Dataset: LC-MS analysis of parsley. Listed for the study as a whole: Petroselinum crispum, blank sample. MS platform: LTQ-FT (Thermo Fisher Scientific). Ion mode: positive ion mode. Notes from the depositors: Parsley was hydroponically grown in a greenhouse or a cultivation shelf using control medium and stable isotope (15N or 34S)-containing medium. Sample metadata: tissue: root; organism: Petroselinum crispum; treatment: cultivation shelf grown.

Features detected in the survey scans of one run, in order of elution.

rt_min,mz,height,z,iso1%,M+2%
58.10,582.2477,8.8e4,1,25,5
58.14,614.2949,3.6e4,-,-,-
58.14,183.0861,3.3e4,-,-,-
58.14,552.8673,3.1e4,-,-,-
58.28,1098.3898,3.9e4,1,44,-
58.28,614.3151,3.5e4,-,-,-
58.28,691.0991,3.0e4,-,-,-
58.28,800.2969,2.9e4,-,-,-
58.35,602.2738,1.1e5,1,25,6
58.35,859.2653,7.7e4,1,49,14
58.35,664.3258,3.2e4,1,35,-
58.35,624.2582,2.9e4,1,31,-
58.42,774.3115,7.4e4,1,39,10
58.49,614.3366,3.5e4,-,-,-
58.52,596.2632,6.1e4,1,35,-
58.52,561.2917,4.4e4,1,33,-
58.52,552.9071,3.3e4,-,-,-
58.52,691.1261,3.0e4,-,-,-
58.56,183.0859,3.5e4,-,-,-
58.62,552.8953,3.0e4,-,-,-
58.69,782.3098,5.1e4,1,44,-
58.73,614.3169,3.4e4,-,-,-
58.73,691.1020,2.8e4,-,-,-
58.80,614.3049,3.0e4,-,-,-
58.83,724.3219,6.5e4,1,32,-
58.87,183.0860,3.4e4,1,14,-
58.90,614.3201,3.5e4,-,-,-
58.94,598.2786,6.6e4,1,30,-
58.94,368.2428,3.6e4,-,-,-
59.13,614.2959,3.5e4,-,-,-
59.13,691.0803,3.0e4,-,-,-
59.13,371.6699,2.9e4,2,40,-
59.23,614.3081,4.0e4,-,-,-
59.23,552.8815,3.3e4,-,-,-
59.27,691.0906,3.3e4,-,-,-
59.30,624.2582,8.9e4,1,25,-
59.30,183.0858,3.1e4,-,-,-
59.30,564.2372,2.9e4,-,-,-
59.37,782.3273,4.2e4,1,37,-
59.37,614.2866,3.5e4,-,-,-
59.37,552.8601,3.0e4,-,-,-
59.40,183.0861,3.3e4,-,-,-
59.43,438.2483,6.1e4,1,33,-
59.51,648.2944,5.2e4,1,36,-
59.58,614.3149,3.1e4,-,-,-
59.58,183.0861,2.9e4,-,-,-
59.68,724.3218,3.5e4,-,-,-
59.68,410.1992,2.9e4,1,21,-
59.96,614.2744,4.6e4,1,32,-
59.96,183.0855,2.9e4,-,-,-
60.00,741.2827,5.6e4,1,41,10
60.00,183.0862,3.1e4,-,-,-
60.00,614.2864,3.0e4,-,-,-
60.03,614.2965,3.2e4,-,-,-
60.10,401.3160,6.3e4,1,30,-
60.19,576.3794,8.3e4,1,37,-
60.26,767.3171,4.2e4,1,43,-
60.29,614.3165,4.2e4,-,-,-
60.35,614.3016,3.7e4,-,-,-
60.35,183.0860,3.3e4,-,-,-
60.35,691.0914,3.2e4,-,-,-
60.39,398.2436,8.8e4,1,24,-
60.39,278.2113,6.3e4,1,16,-
60.39,662.3101,3.1e4,1,44,-
60.39,435.2487,2.9e4,-,-,-
60.42,598.2787,7.5e4,1,34,-
60.42,552.8731,3.4e4,-,-,-
60.56,626.2737,7.3e4,1,30,-
60.56,596.2631,4.5e4,1,30,-
60.56,614.3315,3.1e4,-,-,-
60.63,973.5004,3.6e4,1,55,-
60.66,772.2951,2.8e4,-,-,-
60.73,712.3584,3.4e4,1,40,-
60.77,782.3094,1.2e5,1,32,8
60.77,796.2882,1.2e5,1,37,-
60.77,788.3258,8.3e4,1,39,6
60.94,449.3370,4.4e4,1,30,-
61.05,564.2370,8.0e4,1,27,-
61.05,183.0859,2.9e4,-,-,-
61.26,596.2630,1.0e5,1,32,6
61.29,582.2476,1.3e5,1,25,5
61.33,796.2886,7.0e4,-,-,-
61.43,614.2937,3.4e4,-,-,-
61.43,552.8649,2.9e4,-,-,-
61.47,741.2830,3.2e4,1,41,-
61.50,712.3587,6.4e4,1,39,-
61.50,453.2507,4.8e4,1,24,-
61.50,725.2885,4.7e4,1,34,-
61.50,681.2796,3.4e4,1,30,-
61.53,552.8743,2.9e4,-,-,-
61.60,614.3038,3.7e4,-,-,-
61.60,728.2796,3.3e4,1,44,-
61.60,183.0862,3.3e4,-,-,-
61.70,691.0985,3.2e4,-,-,-
61.74,564.2372,5.7e4,1,29,-
61.74,614.3105,3.8e4,-,-,-
61.74,468.2050,3.6e4,1,26,-
61.77,670.3002,1.2e5,1,30,-
62.00,798.2735,6.9e4,1,37,-
62.04,552.8888,9.1e4,-,-,-
62.04,1382.1615,4.9e4,-,-,-
62.04,691.1242,4.2e4,-,-,-
62.04,1105.7483,3.9e4,-,-,-
62.07,896.4973,1.2e5,1,49,-
62.07,789.8190,9.1e4,-,-,-
62.07,502.6198,8.8e4,-,-,-
62.07,614.3283,5.7e4,-,-,-
62.07,394.9163,5.6e4,-,-,-
62.07,502.6265,5.4e4,-,-,-
62.07,502.6333,4.0e4,-,-,-
62.10,405.2388,9.2e4,-,-,-
62.10,491.2210,8.4e4,-,-,-
62.10,584.2642,4.9e4,-,-,-
62.10,566.4875,3.3e4,-,-,-
62.13,566.4130,4.8e4,-,-,-
62.13,492.2254,4.5e4,-,-,-
62.13,565.2517,3.6e4,-,-,-
62.13,567.1944,3.5e4,-,-,-
62.16,1353.9991,1.3e5,-,-,-
62.16,518.8377,1.3e5,2,42,-
62.16,562.0729,1.3e5,-,-,-
62.16,460.7305,1.3e5,-,-,-
62.16,615.7939,1.3e5,-,-,-
62.16,839.1619,1.2e5,-,-,-
62.16,966.1223,1.2e5,-,-,-
62.16,450.5060,1.2e5,-,-,-
62.16,368.5834,1.1e5,-,-,-
62.16,566.1834,1.1e5,-,-,-
62.16,751.7732,1.1e5,-,-,-
62.16,518.3390,1.1e5,1,52,-
62.16,566.3114,1.1e5,-,-,-
62.16,1129.4093,1.0e5,-,-,-
62.16,845.0779,1.0e5,-,-,-
62.16,1118.8659,9.9e4,-,-,-
62.16,670.7088,9.5e4,-,-,-
62.16,437.2111,9.2e4,-,-,-
62.16,611.6044,9.1e4,-,-,-
62.16,419.2006,9.0e4,-,-,-
62.16,561.6340,8.9e4,-,-,-
62.16,515.8604,8.5e4,-,-,-
62.16,516.2306,8.5e4,-,-,-
62.16,518.7128,8.4e4,-,-,-
62.16,566.3267,8.4e4,1,35,-
62.16,566.1562,8.1e4,-,-,-
62.16,566.3656,8.0e4,-,-,-
62.16,671.9628,7.8e4,-,-,-
62.16,516.7252,7.8e4,-,-,-
62.16,516.8484,7.6e4,-,-,-
62.16,960.9588,7.5e4,-,-,-
62.16,565.6082,7.2e4,2,65,-
62.16,849.0692,7.1e4,-,-,-
62.16,566.3345,6.9e4,1,43,-
62.16,566.1293,6.6e4,3,55,-
62.16,450.2239,6.6e4,-,-,-
62.16,747.8643,6.5e4,-,-,-
62.16,562.5124,6.4e4,-,-,-
62.16,460.7246,6.4e4,-,-,-
62.16,566.1410,6.1e4,3,54,-
62.16,559.4493,5.9e4,-,-,-
62.16,596.2645,5.8e4,-,-,-
62.16,611.9515,5.8e4,-,-,-
62.16,1131.5634,5.5e4,1,86,-
62.16,564.1305,5.2e4,-,-,-
62.16,566.3731,4.6e4,-,-,-
62.16,558.5803,4.3e4,-,-,-
62.16,566.0715,3.8e4,3,98,-
62.16,273.1290,3.1e4,-,-,-
62.16,565.9004,3.0e4,-,-,-
62.16,560.9041,2.9e4,-,-,-
62.19,480.4912,1.3e5,-,-,-
62.19,560.7581,1.3e5,-,-,-
62.19,517.9658,1.2e5,-,-,-
62.19,482.1017,1.2e5,-,-,-
62.19,517.3447,1.2e5,-,-,-
62.19,518.0901,1.1e5,2,66,-
62.19,273.1309,1.1e5,-,-,-
62.19,519.5874,1.1e5,2,42,-
62.19,613.6920,1.1e5,-,-,-
62.19,567.2806,1.0e5,-,-,-
62.19,483.7232,9.9e4,-,-,-
62.19,460.7176,9.7e4,-,-,-
62.19,957.1219,9.5e4,-,-,-
62.19,425.2820,9.4e4,-,-,-
62.19,610.5658,9.3e4,-,-,-
62.19,840.1424,8.8e4,-,-,-
62.19,568.6383,8.7e4,-,-,-
62.19,563.8845,8.5e4,-,-,-
62.19,480.7054,8.4e4,-,-,-
62.19,837.2083,7.9e4,-,-,-
62.19,564.7213,7.8e4,-,-,-
62.19,844.0861,7.4e4,-,-,-
62.19,480.8121,7.3e4,-,-,-
62.19,563.2471,7.0e4,-,-,-
62.19,521.0933,6.9e4,-,-,-
62.19,450.7882,6.8e4,-,-,-
62.19,559.8850,6.6e4,-,-,-
62.19,609.5307,6.3e4,-,-,-
62.19,563.5412,6.2e4,-,-,-
62.19,481.9941,6.1e4,-,-,-
62.19,480.1704,5.9e4,-,-,-
62.19,559.0145,5.9e4,-,-,-
62.19,1131.9391,5.9e4,-,-,-
62.19,745.5384,5.8e4,-,-,-
62.19,422.7969,5.8e4,-,-,-
62.19,1351.4558,5.7e4,-,-,-
62.19,517.2206,5.7e4,-,-,-
62.19,539.5927,5.5e4,-,-,-
62.19,127.3356,5.5e4,-,-,-
62.19,563.2962,5.2e4,-,-,-
62.19,560.1758,5.2e4,-,-,-
62.19,548.2301,4.9e4,-,-,-
62.19,1124.5193,4.6e4,-,-,-
62.19,565.9501,4.6e4,2,91,-
62.19,562.2192,4.3e4,-,-,-
62.19,560.0298,4.0e4,-,-,-
62.19,113.2519,3.9e4,-,-,-
62.19,560.6127,3.8e4,-,-,-
62.19,564.8708,3.8e4,-,-,-
62.19,565.9735,3.7e4,2,73,-
62.19,565.9384,3.5e4,2,99,-
62.19,565.9289,3.2e4,2,110,-
62.19,566.5575,3.1e4,-,-,-
62.22,473.2112,1.2e5,-,-,-
62.22,566.1950,1.1e5,1,29,-
62.22,368.5778,9.6e4,-,-,-
62.22,566.3229,8.8e4,1,52,-
62.22,566.1874,8.5e4,-,-,-
62.22,448.2594,7.8e4,-,-,-
62.22,750.9888,7.7e4,-,-,-
62.22,566.1796,7.2e4,1,37,-
62.22,448.5388,6.5e4,-,-,-
62.22,566.3384,6.4e4,-,-,-
62.22,566.1485,6.2e4,-,-,-
62.22,566.3850,6.0e4,1,47,-
62.22,113.4537,5.9e4,-,-,-
62.22,1414.5203,5.5e4,-,-,-
62.22,566.1255,5.5e4,3,66,-
62.22,482.2093,5.4e4,-,-,-
62.22,220.4612,5.3e4,-,-,-
62.22,616.8508,5.3e4,-,-,-
62.22,566.3772,4.7e4,-,-,-
62.22,566.3695,4.7e4,-,-,-
62.22,691.0368,4.7e4,-,-,-
62.22,566.0756,4.4e4,3,85,-
62.22,327.5612,4.3e4,-,-,-
62.22,566.0624,3.7e4,2,72,-
62.22,574.6278,3.6e4,-,-,-
62.22,327.5406,3.1e4,-,-,-
62.25,562.1664,1.2e5,-,-,-
62.25,570.3956,1.2e5,-,-,-
62.25,569.2391,1.2e5,-,-,-
62.25,262.2165,1.1e5,-,-,-
62.25,316.1732,1.0e5,-,-,-
62.25,241.1588,9.4e4,-,-,-
62.25,570.3806,7.7e4,-,-,-
62.25,520.9675,7.7e4,2,100,-
62.25,562.1791,7.3e4,-,-,-
62.25,421.2704,7.1e4,-,-,-
62.25,566.3501,6.9e4,1,42,-
62.25,566.1679,6.9e4,1,39,-
62.25,562.1538,6.6e4,2,57,-
62.25,566.1331,6.3e4,3,52,-
62.25,566.3616,6.0e4,-,-,-
62.25,570.4092,5.7e4,-,-,-
62.25,274.1017,5.7e4,-,-,-
62.25,564.2777,5.6e4,-,-,-
62.25,566.1176,5.3e4,3,80,-
62.25,519.9630,4.8e4,-,-,-
62.25,562.3658,4.5e4,-,-,-
62.25,566.0831,4.2e4,3,93,-
62.25,566.5502,4.1e4,-,-,-
62.25,566.0676,3.9e4,3,97,-
62.27,425.2945,5.3e4,-,-,-
62.30,691.0994,1.3e5,-,-,-
62.30,564.2381,5.8e4,-,-,-
62.30,585.2277,3.9e4,-,-,-
62.30,419.2007,3.8e4,-,-,-
62.33,789.8250,6.3e4,-,-,-
62.33,566.3973,6.3e4,-,-,-
62.33,502.6237,6.2e4,-,-,-
62.33,460.7405,3.1e4,-,-,-
62.33,425.3018,3.0e4,-,-,-
62.33,368.5948,2.8e4,-,-,-
62.35,552.8909,9.2e4,-,-,-
62.35,614.3299,5.8e4,-,-,-
62.35,552.9013,5.1e4,-,-,-
62.35,1105.7423,4.9e4,-,-,-
62.35,921.4584,4.3e4,-,-,-
62.35,502.6374,3.4e4,-,-,-
62.45,671.2855,4.0e4,1,38,-
62.48,594.2847,7.1e4,1,32,-
62.48,580.3751,6.5e4,1,34,-
62.48,725.2894,4.6e4,1,47,-
62.51,614.2996,4.6e4,-,-,-
62.51,552.8727,4.0e4,-,-,-
62.51,691.0832,3.5e4,-,-,-
62.64,741.2833,5.1e4,1,41,-
62.68,580.2686,9.1e4,1,28,-
62.68,614.3161,3.9e4,-,-,-
62.71,654.3051,8.3e4,1,32,6
62.75,614.3379,3.7e4,-,-,-
62.85,613.2963,3.0e4,-,-,-
62.91,796.2885,1.1e5,1,34,8
63.05,628.2894,5.5e4,1,34,-
63.05,406.2221,4.3e4,1,23,-
63.15,614.3382,3.2e4,-,-,-
63.29,352.2382,3.2e4,1,28,-
63.29,614.3441,2.9e4,-,-,-
63.32,610.2790,9.7e4,1,33,4
63.32,387.2276,5.3e4,1,25,-
63.46,756.3005,2.9e4,1,40,-
63.59,816.3150,5.0e4,1,33,10
63.59,582.2842,4.2e4,1,27,-
63.59,614.2894,3.0e4,-,-,-
63.73,628.2893,4.6e4,1,27,-
63.73,566.2388,3.1e4,1,32,-
63.73,614.3181,3.1e4,-,-,-
63.77,392.2065,3.2e4,1,26,55
63.93,614.3075,2.9e4,-,-,-
64.08,405.2380,6.0e4,-,-,-
64.08,614.3205,2.9e4,-,-,-
64.25,641.2014,3.1e4,1,47,-
64.36,577.2389,6.0e4,1,26,-
64.49,445.3058,3.7e4,1,26,-
64.49,241.1578,2.9e4,-,-,-
64.52,382.1955,3.8e4,-,-,-
64.52,614.2821,3.3e4,-,-,-
64.52,691.0634,3.0e4,-,-,-
64.55,725.2885,1.3e5,1,36,11
64.55,371.2803,1.1e5,1,24,-
64.55,614.2725,2.9e4,-,-,-
64.58,241.1586,5.0e4,1,19,-
64.58,691.0894,4.4e4,-,-,-
64.58,362.1784,3.9e4,1,26,-
64.58,273.1307,3.8e4,1,20,-
64.58,759.3710,3.6e4,1,39,-
64.62,614.3067,5.4e4,-,-,-
64.62,552.8751,4.7e4,-,-,-
64.62,502.6178,3.1e4,-,-,-
64.65,614.2937,4.7e4,-,-,-
64.65,691.0788,3.9e4,-,-,-
64.68,552.8652,3.8e4,-,-,-
64.72,298.2164,5.3e4,1,21,-
64.72,360.2353,4.6e4,1,25,-
64.75,439.3569,5.4e4,1,37,-
65.34,611.2809,3.3e4,1,35,-
65.44,725.2883,5.3e4,1,36,8
65.44,567.2729,2.9e4,-,-,-
65.54,614.3001,3.0e4,-,-,-
65.64,577.2387,4.1e4,1,31,-
65.71,469.1886,7.2e4,1,26,3
65.71,638.2738,3.3e4,1,32,-
65.71,504.2257,3.0e4,1,23,-
65.78,387.3367,3.3e4,1,22,-
65.92,451.2435,3.9e4,1,24,-
65.99,628.2893,4.2e4,1,32,-
66.03,670.3000,8.4e4,1,36,6
66.10,614.3265,2.9e4,-,-,-
66.13,750.3094,5.4e4,1,33,-
66.17,667.2380,6.4e4,1,34,9
66.41,596.2631,6.6e4,1,30,5
66.60,716.3572,7.1e4,1,35,10
66.74,576.3792,7.7e4,1,36,7
66.88,318.3000,7.1e4,1,19,-
66.91,346.2374,2.9e4,1,16,-
66.95,536.2420,1.0e5,1,24,4
66.95,614.3317,2.9e4,-,-,-
67.23,596.2631,9.3e4,1,32,5
67.36,614.3026,3.2e4,-,-,-
67.36,552.8766,3.0e4,-,-,-
67.46,614.2914,3.7e4,-,-,-
67.46,552.8657,3.3e4,-,-,-
67.46,691.0823,3.0e4,-,-,-
67.46,648.2953,2.8e4,1,41,-
67.50,637.3154,4.1e4,1,19,-
67.56,614.3279,3.4e4,-,-,-
67.56,552.8967,2.9e4,-,-,-
67.56,691.1167,2.8e4,-,-,-
67.74,1012.3459,9.3e4,1,47,15
67.77,217.0495,3.5e4,1,13,-
67.80,596.2631,4.9e4,1,34,-
67.83,361.2483,6.0e4,1,21,-
67.83,614.3109,3.3e4,-,-,-
67.90,717.4947,8.8e4,1,46,10
67.90,592.3740,6.8e4,1,42,9
68.00,609.2288,3.0e4,1,40,-
68.03,593.2336,8.5e4,1,30,5
68.07,682.2635,2.9e4,1,33,-
68.18,944.5215,3.4e4,1,50,16
68.32,649.2042,3.1e4,1,42,-
68.35,644.2488,4.3e4,1,38,7
68.53,614.3272,2.9e4,-,-,-
68.56,577.2940,5.3e4,1,29,-
68.60,583.2549,4.7e4,1,31,7
68.67,714.3418,3.2e4,1,43,-
68.70,564.2370,4.5e4,1,25,-
68.70,403.2225,4.1e4,1,28,-
68.81,704.2972,3.8e4,1,34,-
68.84,614.3038,3.0e4,-,-,-
68.94,608.2633,4.4e4,1,26,-
